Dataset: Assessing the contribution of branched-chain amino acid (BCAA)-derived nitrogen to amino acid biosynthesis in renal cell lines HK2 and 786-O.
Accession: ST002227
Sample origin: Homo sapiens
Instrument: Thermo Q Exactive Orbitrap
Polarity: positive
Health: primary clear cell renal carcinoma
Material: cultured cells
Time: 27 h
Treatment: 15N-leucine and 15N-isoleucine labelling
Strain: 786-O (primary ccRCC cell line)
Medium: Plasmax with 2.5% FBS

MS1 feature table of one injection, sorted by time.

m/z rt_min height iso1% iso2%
220.138 2.96 1.9e5 - -
611.182 2.96 1.3e5 - -
274.164 2.98 2.8e5 - -
556.439 2.98 1.5e5 - -
247.143 2.98 9.3e4 - -
90.055 3.00 1.5e5 - -
406.221 3.00 7.5e4 - -
138.066 3.02 1.5e5 - -
88.050 3.02 1.1e5 - -
182.055 3.02 1.1e5 - -
220.087 3.02 7.6e4 - -
147.065 3.04 1.0e5 - -
332.004 3.07 3.1e5 - -
198.086 3.07 2.1e5 - -
139.050 3.07 1.4e5 - -
171.076 3.07 1.2e5 - -
227.084 3.07 1.1e5 - -
276.179 3.09 5.8e5 13 -
182.102 3.09 3.6e5 - -
234.917 3.09 3.2e5 - -
187.057 3.09 3.2e5 - -
267.076 3.09 3.1e5 - -
142.086 3.09 2.1e5 - -
250.987 3.09 1.2e5 - -
230.138 3.09 9.3e4 - -
129.138 3.09 9.1e4 - -
165.075 3.11 3.7e5 - -
223.096 3.11 1.4e5 - -
155.046 3.11 7.9e4 - -
269.100 3.15 7.7e5 13 -
129.077 3.15 9.4e4 - -
348.324 3.17 4.8e5 27 -
274.909 3.17 1.9e5 - -
200.091 3.17 1.7e5 - -
122.081 3.17 1.4e5 - -
139.050 3.17 1.0e5 - -
162.075 3.20 2.0e5 - -
168.945 3.20 1.8e5 - -
212.086 3.20 8.8e4 - -
350.985 3.20 8.7e4 - -
